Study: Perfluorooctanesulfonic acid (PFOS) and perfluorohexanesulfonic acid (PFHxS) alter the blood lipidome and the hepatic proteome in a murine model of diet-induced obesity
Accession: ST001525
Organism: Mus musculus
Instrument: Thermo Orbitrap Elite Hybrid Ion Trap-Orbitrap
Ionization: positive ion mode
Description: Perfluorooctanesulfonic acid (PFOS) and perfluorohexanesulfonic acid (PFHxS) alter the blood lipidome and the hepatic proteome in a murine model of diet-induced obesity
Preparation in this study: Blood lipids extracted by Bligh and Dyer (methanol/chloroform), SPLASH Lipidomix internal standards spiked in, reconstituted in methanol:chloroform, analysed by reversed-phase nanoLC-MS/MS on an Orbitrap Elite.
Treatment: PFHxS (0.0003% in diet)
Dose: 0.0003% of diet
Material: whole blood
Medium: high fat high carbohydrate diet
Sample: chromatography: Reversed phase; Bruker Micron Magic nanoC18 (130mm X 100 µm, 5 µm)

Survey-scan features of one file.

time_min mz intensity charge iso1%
29.29 415.070 6.5e2 - -
29.33 475.251 1.1e3 - -
29.36 356.073 2.5e3 - -
29.36 606.257 1.1e3 1 51
29.36 418.280 1.0e3 - -
29.38 584.275 2.4e3 1 40
29.44 1043.533 7.1e2 2 112
29.47 365.157 9.4e2 - -
29.47 402.964 7.0e2 - -
29.52 564.140 4.8e3 1 39
29.52 456.864 9.1e2 - -
29.54 393.297 1.0e4 - -
29.54 430.888 9.7e3 - -
29.54 452.870 2.3e3 - -
29.54 454.867 2.2e3 - -
29.54 450.873 1.7e3 - -
29.54 436.880 8.3e2 - -
29.54 447.346 6.4e2 - -
29.58 392.288 2.1e3 - -
29.58 492.052 6.9e2 - -
29.61 521.135 1.6e4 - -
29.64 465.143 2.0e3 - -
29.64 625.236 7.0e2 - -
29.64 358.049 6.4e2 - -
29.66 415.070 6.6e2 - -
29.69 522.114 7.9e2 - -
29.72 419.995 6.9e2 - -
29.75 617.137 9.6e2 - -
29.75 450.113 7.3e2 - -
29.75 441.072 7.1e2 - -
29.78 356.103 2.0e3 - -
29.78 405.166 7.7e2 - -
29.84 431.092 1.9e3 - -
29.86 464.143 7.1e3 - -
29.88 469.105 8.0e2 - -
29.91 395.062 6.7e2 - -
29.98 558.348 9.1e2 - -
30.01 664.162 1.0e3 - -
30.01 507.109 8.5e2 - -
30.01 464.150 7.7e2 - -
30.03 559.131 2.4e3 - -
30.10 372.319 9.7e2 - -
30.13 414.061 6.7e2 - -
30.19 430.888 1.2e4 1 10
30.19 428.891 6.5e3 1 7
30.19 434.882 4.9e3 - -
30.19 452.870 4.5e3 - -
30.19 454.867 2.6e3 - -
30.19 450.873 1.5e3 - -
30.19 456.864 1.4e3 - -
30.19 436.880 1.2e3 - -
30.21 358.071 6.4e2 - -
30.24 650.182 9.2e2 - -
30.29 602.374 7.8e2 - -
30.29 361.139 7.0e2 - -
30.29 704.378 6.7e2 - -
30.31 399.178 9.6e2 - -
30.31 383.081 9.1e2 - -
30.34 415.070 8.0e2 - -
30.37 608.210 6.6e2 - -
30.43 449.114 3.1e3 - -
30.55 447.293 2.4e3 1 27
30.55 442.338 1.1e3 - -
30.55 646.401 8.7e2 - -
30.55 397.042 6.5e2 - -
30.60 425.311 1.1e3 - -
30.60 367.209 6.9e2 - -
30.63 369.142 9.0e2 - -
30.63 394.083 7.0e2 - -
30.70 432.091 1.3e3 - -
30.70 471.307 8.6e2 - -
30.70 359.064 8.4e2 - -
30.72 432.885 8.7e3 - -
30.72 452.870 1.9e3 - -
30.72 454.867 1.8e3 - -
30.72 516.198 6.5e2 - -
30.76 450.873 1.2e3 - -
30.78 448.116 7.0e3 - -
30.78 413.096 1.9e3 - -
30.78 690.427 7.3e2 1 48
30.81 670.151 8.0e2 - -
30.83 618.340 7.3e2 - -
30.83 517.160 6.5e2 - -
30.83 690.159 6.4e2 - -
30.86 751.439 2.0e3 1 49
30.86 597.132 8.9e2 - -
30.86 438.321 6.8e2 - -
30.88 934.947 6.8e2 2 87
30.90 523.132 2.0e3 - -
30.90 373.219 1.7e3 - -
30.93 436.880 9.1e2 3 72
30.93 681.228 7.2e2 - -
30.96 667.176 5.8e3 - -
30.96 596.154 2.2e3 - -
30.96 1186.308 9.2e2 - -
30.99 459.082 4.5e3 1 30
30.99 433.160 7.4e2 - -
30.99 433.888 6.4e2 - -
31.01 481.064 5.1e3 1 28
31.06 441.072 9.5e3 1 25
31.06 476.109 1.8e3 1 29
31.09 452.870 1.9e3 - -
31.09 454.867 1.8e3 - -
31.09 450.873 1.3e3 - -
31.09 431.891 8.0e2 - -
31.09 1112.289 7.6e2 - -
31.11 385.154 7.1e2 - -
31.19 598.129 6.9e2 - -
31.19 625.236 6.7e2 - -
31.19 688.199 6.4e2 - -
31.21 450.115 7.8e2 - -
31.23 432.091 1.4e3 1 46
31.23 415.273 6.9e2 - -
31.27 456.864 6.5e2 - -
31.31 527.069 7.6e2 - -
31.31 551.218 7.1e2 - -
31.40 432.072 1.9e3 - -
31.40 682.904 7.0e2 - -
31.42 414.061 9.4e3 1 27
31.42 454.053 2.5e3 1 29
31.42 353.194 6.7e2 - -
31.42 681.228 6.4e2 - -
31.44 696.905 6.5e2 - -
31.47 758.221 2.6e3 - -
31.47 584.356 1.1e3 - -
31.49 369.142 1.4e3 - -
31.53 889.233 7.8e2 - -
31.53 817.212 7.0e2 - -
31.66 376.202 8.8e2 - -
31.69 601.189 9.3e2 - -
31.71 387.098 1.3e3 - -
31.71 670.174 9.8e2 - -
31.75 471.306 3.4e3 1 28
31.77 471.184 7.5e2 - -
31.77 596.356 6.9e2 - -
31.82 523.139 7.9e2 - -
31.85 493.030 9.0e2 - -
31.85 393.014 6.4e2 - -
31.91 432.071 7.8e2 - -
31.94 579.122 3.3e3 - -
31.94 607.210 1.3e3 - -
31.94 688.198 7.2e2 - -
31.97 447.123 4.4e3 - -
31.97 584.356 8.3e2 - -
31.97 359.064 7.3e2 - -
31.97 509.874 6.6e2 - -
31.99 617.179 2.1e3 1 28
31.99 356.280 7.2e2 - -
32.05 505.123 8.7e2 - -
32.05 643.240 7.5e2 - -
32.08 516.174 7.2e2 - -
32.14 702.941 6.8e2 - -
32.16 579.106 6.9e3 1 45
32.16 664.198 5.3e3 1 42
32.16 761.220 6.4e2 - -
32.19 653.124 2.0e3 - -
32.19 533.191 1.5e3 - -
32.19 459.172 1.5e3 - -
32.19 466.141 7.5e2 - -
32.19 433.089 6.4e2 - -
32.21 594.157 7.9e3 - -
32.24 463.146 9.9e3 - -
32.26 469.105 7.8e2 - -
32.26 599.861 6.6e2 - -
32.26 363.022 6.5e2 - -
32.34 476.199 1.3e3 - -
32.34 483.076 9.1e2 - -
32.34 613.361 8.0e2 - -
32.34 427.281 7.9e2 - -
32.34 413.057 7.0e2 - -
32.36 538.162 1.6e4 - -
32.36 597.153 9.0e2 - -
32.36 714.427 6.8e2 - -
32.40 577.126 9.8e3 - -
32.40 760.219 1.3e3 - -
32.40 621.874 9.5e2 - -
32.40 655.122 8.4e2 - -
32.40 369.125 7.3e2 - -
32.40 394.083 6.7e2 - -
32.40 624.351 6.6e2 - -
32.42 687.200 1.7e3 - -
32.42 624.236 1.4e3 - -
32.42 358.070 9.8e2 - -
32.45 758.454 9.9e2 - -
32.45 645.255 9.0e2 - -
32.45 357.204 7.0e2 - -
32.47 571.322 1.1e3 - -
32.47 674.432 7.3e2 - -
32.51 614.387 8.4e2 - -
32.53 615.139 3.2e3 - -
32.53 643.888 1.3e3 2 61
32.53 646.365 8.8e2 - -
32.53 431.891 8.1e2 - -
32.53 436.879 7.8e2 - -
32.58 522.135 4.7e3 - -
32.58 507.101 1.4e3 - -
32.61 617.179 2.7e3 - -
32.61 665.901 1.3e3 - -
32.61 619.177 1.2e3 - -
32.63 539.161 4.4e3 1 38
32.63 635.374 1.7e3 2 55
32.63 639.395 8.4e2 - -
32.63 483.133 7.6e2 - -
32.63 685.897 6.4e2 - -
32.67 684.203 1.0e4 1 56
32.67 657.387 1.4e3 - -
32.67 689.158 1.4e3 - -
32.67 587.327 1.0e3 - -
32.67 648.380 9.4e2 - -
32.67 802.480 9.2e2 - -
32.67 690.392 7.7e2 - -
32.67 719.465 6.9e2 - -
32.67 668.378 6.5e2 2 102
32.71 432.090 1.3e3 - -
32.71 683.421 1.1e3 - -
32.71 669.405 9.4e2 - -
32.71 666.402 8.6e2 - -
32.74 679.400 1.7e3 2 67
32.74 687.914 1.6e3 2 71
32.74 718.458 7.1e2 - -
32.74 626.233 6.7e2 - -
32.74 633.368 6.5e2 - -
32.78 368.241 1.8e3 - -
32.78 701.414 1.3e3 2 82
32.78 580.124 1.1e3 - -
32.82 709.927 1.5e3 2 64
32.82 441.209 1.3e3 - -
32.82 631.353 1.2e3 - -
32.82 723.427 8.6e2 - -
32.86 430.888 1.0e4 1 10
32.86 434.882 3.6e3 - -
32.86 550.217 1.8e3 - -
32.86 449.149 1.4e3 - -
32.86 705.433 1.2e3 - -
32.86 711.454 1.2e3 - -
32.86 692.406 1.2e3 - -
32.86 732.442 1.1e3 - -
32.86 456.864 9.9e2 - -
32.86 707.910 9.4e2 - -
32.86 727.446 8.5e2 - -
32.93 428.891 5.1e3 - -
32.93 440.088 4.5e3 1 29
32.93 542.120 4.5e3 - -
32.93 506.104 4.1e3 - -
32.93 452.870 2.1e3 - -
32.93 500.379 1.6e3 - -
32.93 483.353 1.2e3 - -
32.93 516.174 1.0e3 - -
32.93 736.432 9.2e2 - -
32.93 372.319 8.5e2 - -
32.93 659.235 7.8e2 - -
32.93 754.979 7.8e2 - -
32.93 455.225 7.5e2 - -
32.93 467.225 7.4e2 - -
32.97 612.180 1.0e4 1 39
32.97 664.197 8.7e3 1 46
32.97 454.867 2.0e3 - -
32.97 616.139 1.6e3 - -
32.97 462.070 1.6e3 - -
32.97 608.355 1.4e3 - -
32.97 450.873 1.2e3 - -
32.97 675.379 1.2e3 - -
32.97 745.440 1.1e3 - -
32.97 677.395 7.5e2 - -
32.99 505.335 2.9e3 1 32
32.99 655.382 1.2e3 - -
32.99 547.332 1.2e3 - -
32.99 723.928 1.2e3 - -
32.99 618.340 8.8e2 - -
32.99 754.454 7.6e2 - -
32.99 541.208 7.2e2 - -
33.02 702.213 3.3e3 - -
33.02 816.214 1.6e3 - -
33.02 743.193 1.2e3 - -
33.02 381.131 9.0e2 - -
33.02 719.406 8.5e2 - -
33.02 482.192 8.2e2 - -
33.02 434.082 7.8e2 - -
33.02 652.395 7.7e2 - -
33.02 699.409 7.0e2 - -
33.08 652.145 1.4e3 - -
33.08 647.391 8.5e2 - -
33.08 698.255 8.5e2 - -
33.08 591.358 7.5e2 - -
33.13 419.181 1.7e3 - -
33.13 570.244 1.5e3 - -
33.13 554.213 1.3e3 - -
33.13 674.409 9.2e2 - -
33.13 635.385 8.3e2 - -
33.13 483.133 6.7e2 - -
33.17 505.104 1.4e4 - -
33.17 469.099 1.2e4 - -
33.17 541.121 1.0e4 - -
33.17 702.940 1.4e3 - -
33.17 661.250 1.2e3 - -
33.17 733.467 1.1e3 - -
33.17 361.139 1.1e3 - -
33.17 697.361 7.6e2 - -
33.19 399.199 2.5e3 - -
33.19 614.178 1.6e3 - -
33.19 592.324 1.6e3 - -
33.19 471.131 1.2e3 - -
33.19 374.080 1.0e3 - -
33.19 616.323 9.7e2 - -
33.22 611.184 1.7e4 - -
33.22 686.199 3.8e3 - -
33.22 543.117 2.8e3 1 38
33.22 759.222 1.7e3 - -
33.22 746.465 8.4e2 2 88
33.22 690.159 7.8e2 - -
33.25 470.098 2.9e3 - -
33.25 437.214 1.3e3 - -
33.25 636.901 1.2e3 - -
33.25 578.345 1.1e3 - -
33.25 561.338 9.6e2 - -
33.25 699.930 9.5e2 - -
33.25 629.260 9.3e2 - -
33.25 507.066 8.3e2 - -
33.30 691.417 1.2e3 - -
33.30 433.089 9.4e2 - -
33.30 401.215 8.9e2 - -
33.30 639.088 8.9e2 - -
33.30 659.397 8.1e2 - -
33.30 769.494 8.0e2 - -
33.30 515.087 7.8e2 - -
33.30 483.152 6.7e2 - -
33.37 468.101 1.7e4 - -
33.37 377.257 3.6e3 - -
33.37 469.328 3.3e3 - -
33.37 421.329 2.4e3 - -
33.37 423.142 1.2e3 - -
33.39 358.071 3.4e3 - -
33.39 383.204 2.6e3 - -
33.39 724.953 1.2e3 - -
33.39 553.333 7.4e2 - -
33.43 441.071 2.8e3 - -
33.43 644.912 1.6e3 3 88
33.43 385.183 1.3e3 - -
33.43 713.430 1.2e3 - -
33.43 692.192 1.2e3 - -
33.43 566.070 1.1e3 - -
33.43 395.119 7.9e2 - -
33.43 421.183 7.9e2 - -
33.47 425.287 9.3e3 1 25
33.47 357.203 3.0e3 - -
33.47 442.301 2.5e3 - -
33.47 680.425 2.0e3 - -
33.47 369.125 1.9e3 - -
33.47 351.251 1.0e3 - -
33.51 393.083 3.3e3 - -
33.51 776.231 2.3e3 - -
33.51 577.332 1.5e3 - -
33.51 381.022 1.2e3 - -
33.51 395.080 1.1e3 - -
33.51 598.312 8.9e2 - -
33.51 467.225 8.6e2 - -
33.51 541.207 8.2e2 - -
33.56 594.340 4.6e3 1 36
33.56 688.938 2.0e3 - -
33.56 710.951 1.8e3 - -
33.56 419.315 1.7e3 - -
33.56 590.308 1.4e3 - -
33.56 719.465 1.2e3 - -
33.56 677.917 9.5e2 - -
33.56 443.047 8.2e2 - -
33.59 357.072 1.4e4 - -
33.59 431.261 3.8e3 1 20
33.59 560.333 2.5e3 - -
33.59 627.244 2.2e3 1 44
33.59 395.168 1.7e3 - -
33.59 476.019 1.5e3 - -
33.59 382.044 1.3e3 - -
33.59 477.034 1.2e3 - -
33.59 538.218 1.1e3 - -
33.59 387.097 1.1e3 - -
33.59 621.076 9.9e2 - -
33.59 381.152 9.9e2 - -
33.59 478.197 9.0e2 - -
33.59 674.407 7.6e2 - -
33.63 401.036 3.8e3 - -
33.63 363.177 3.7e3 - -
33.63 367.173 2.7e3 - -
33.63 369.225 2.1e3 - -
33.63 567.047 2.0e3 - -
33.63 503.318 1.6e3 - -
33.63 351.142 1.6e3 - -
33.63 359.183 1.2e3 - -
33.71 414.269 1.7e4 1 12
33.71 387.155 9.0e3 1 21
33.71 441.297 8.0e3 - -
33.71 455.225 5.1e3 - -
33.71 427.148 4.5e3 - -
33.71 503.134 4.1e3 1 31
33.71 373.140 2.2e3 - -
33.71 365.105 2.0e3 - -
33.71 409.115 1.8e3 - -
33.71 423.235 1.6e3 - -
33.71 363.141 1.5e3 - -
33.71 352.239 1.4e3 - -
33.71 447.346 1.3e3 - -
